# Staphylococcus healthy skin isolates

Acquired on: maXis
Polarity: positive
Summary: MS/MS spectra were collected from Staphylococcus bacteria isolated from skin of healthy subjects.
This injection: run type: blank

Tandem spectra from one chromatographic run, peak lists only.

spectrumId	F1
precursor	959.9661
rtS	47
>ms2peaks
213.0804: 14,
261.1128: 9,
321.9243: 8,
467.7581: 9,
557.8499: 6,
571.5449: 17,
599.9308: 7,
957.9675: 13,
958.0064: 14,
959.9783: 100
$$$$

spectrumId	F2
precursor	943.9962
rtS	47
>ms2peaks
465.6867: 5,
841.6470: 5,
944.0027: 100
$$$$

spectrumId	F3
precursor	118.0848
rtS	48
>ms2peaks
118.0730: 100,
118.0855: 83,
118.2362: 6
$$$$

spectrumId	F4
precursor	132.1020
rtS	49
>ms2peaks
86.0967: 24,
132.1012: 100
$$$$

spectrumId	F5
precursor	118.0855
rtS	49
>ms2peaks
90.9489: 15,
118.0857: 100
$$$$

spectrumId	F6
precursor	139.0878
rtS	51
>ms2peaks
92.0641: 18,
121.0822: 18,
139.0845: 100
$$$$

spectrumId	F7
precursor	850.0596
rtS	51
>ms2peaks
299.9256: 57,
317.9350: 18,
322.9196: 26,
431.9464: 25,
543.9499: 24,
561.9438: 21,
675.9842: 44,
807.9913: 100,
808.9352: 23,
809.0012: 70
$$$$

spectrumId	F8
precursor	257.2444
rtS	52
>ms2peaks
83.0495: 16,
93.0596: 11,
103.0726: 12,
133.9521: 11,
197.1283: 69,
214.1230: 10,
223.1311: 20,
229.0934: 10,
241.2256: 9,
257.2435: 100
$$$$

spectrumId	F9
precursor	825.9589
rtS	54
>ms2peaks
107.0272: 12,
212.9016: 10,
229.9119: 9,
263.9111: 11,
266.8807: 8,
418.7054: 10,
469.9245: 8,
552.7245: 13,
581.9501: 12,
825.9548: 100
$$$$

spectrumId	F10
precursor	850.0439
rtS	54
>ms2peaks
245.9492: 8,
359.9408: 13,
543.9292: 9,
584.0004: 12,
611.2536: 12,
675.9746: 15,
807.8071: 11,
808.0088: 100,
809.0142: 22,
850.0424: 15
$$$$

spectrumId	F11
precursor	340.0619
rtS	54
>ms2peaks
176.9598: 64,
197.0400: 72,
234.9543: 44,
247.1149: 34,
313.0756: 72,
315.0656: 42,
317.1938: 50,
331.2249: 100
$$$$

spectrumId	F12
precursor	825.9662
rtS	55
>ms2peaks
76.0795: 15,
245.9008: 17,
247.8887: 13,
337.8887: 13,
581.9243: 22,
582.9172: 12,
693.9523: 27,
695.9722: 23,
821.9517: 12,
825.9655: 100
$$$$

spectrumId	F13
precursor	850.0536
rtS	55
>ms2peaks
228.9240: 14,
299.9193: 13,
563.9039: 13,
583.9726: 21,
675.9898: 18,
676.9893: 15,
807.8892: 14,
807.9980: 100,
809.0012: 30,
850.0532: 44
$$$$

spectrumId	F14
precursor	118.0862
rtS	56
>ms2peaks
75.0307: 24,
118.0868: 100
$$$$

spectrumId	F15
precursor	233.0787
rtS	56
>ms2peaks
98.9811: 18,
111.0401: 13,
172.9485: 15,
205.0061: 17,
217.1116: 16,
233.0783: 100
$$$$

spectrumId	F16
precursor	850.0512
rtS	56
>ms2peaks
226.9950: 10,
234.9634: 13,
388.9608: 12,
543.9567: 20,
561.9138: 11,
623.0409: 10,
674.8688: 10,
808.0019: 100,
808.9734: 21,
809.0164: 19
$$$$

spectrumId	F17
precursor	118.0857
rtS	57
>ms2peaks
76.9322: 7,
118.0858: 100
$$$$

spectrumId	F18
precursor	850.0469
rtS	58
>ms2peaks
175.9901: 6,
246.9140: 6,
247.9252: 6,
563.9430: 9,
596.4113: 6,
637.6741: 5,
675.9854: 18,
807.9072: 7,
808.0023: 100,
850.0583: 22
$$$$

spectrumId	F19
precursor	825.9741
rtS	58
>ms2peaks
237.9840: 8,
245.8878: 12,
247.9189: 11,
248.9267: 8,
377.9324: 8,
449.9157: 11,
539.9411: 10,
675.9877: 9,
693.9482: 16,
825.9667: 100
$$$$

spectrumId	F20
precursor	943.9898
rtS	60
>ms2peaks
293.1883: 11,
296.8317: 13,
313.1799: 17,
429.2519: 16,
459.9839: 10,
538.7103: 10,
621.9825: 11,
635.8233: 8,
844.9388: 8,
943.9930: 100
$$$$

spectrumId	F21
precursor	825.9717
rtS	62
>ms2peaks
247.8713: 41,
263.8883: 49,
337.8966: 81,
360.9207: 42,
377.8797: 41,
469.9130: 87,
559.9236: 48,
581.9424: 63,
612.9246: 44,
693.9709: 100
$$$$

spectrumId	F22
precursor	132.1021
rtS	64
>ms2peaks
86.0947: 100,
90.8974: 26,
116.0753: 27,
122.0193: 32
$$$$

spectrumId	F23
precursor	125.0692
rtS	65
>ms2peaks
84.9568: 27,
102.9678: 8,
125.0697: 100
$$$$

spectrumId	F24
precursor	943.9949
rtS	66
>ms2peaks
263.1252: 10,
301.1328: 8,
423.7623: 9,
447.9201: 8,
507.3221: 10,
620.6360: 11,
643.9484: 9,
726.6780: 9,
736.6358: 7,
943.9913: 100
$$$$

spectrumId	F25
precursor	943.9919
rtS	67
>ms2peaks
211.0943: 14,
237.1400: 11,
370.8116: 16,
433.8999: 11,
474.7409: 11,
580.7391: 13,
671.9073: 12,
675.6561: 14,
771.7121: 10,
943.9783: 100
$$$$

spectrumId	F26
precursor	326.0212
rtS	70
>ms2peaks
91.0556: 80,
130.8761: 27,
211.1503: 89,
267.2511: 76,
284.9699: 17,
285.2903: 79,
303.0268: 66,
303.2785: 77,
306.9075: 77,
312.9312: 100
$$$$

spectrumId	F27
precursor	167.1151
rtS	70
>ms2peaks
111.0571: 27,
120.0815: 26,
124.1061: 27,
125.9850: 21,
143.9917: 36,
149.1048: 17,
151.1004: 21,
162.0095: 26,
167.1191: 100
$$$$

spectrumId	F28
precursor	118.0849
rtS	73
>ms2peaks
118.0688: 18,
118.0863: 100,
118.1134: 4
$$$$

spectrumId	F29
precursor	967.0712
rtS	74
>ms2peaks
195.0721: 19,
229.9140: 17,
334.7988: 18,
504.6869: 18,
565.9480: 20,
677.9592: 29,
678.0059: 23,
921.9570: 31,
922.0130: 100,
923.0364: 22
$$$$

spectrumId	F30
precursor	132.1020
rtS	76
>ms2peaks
86.0937: 39,
87.0958: 10,
132.1035: 100
$$$$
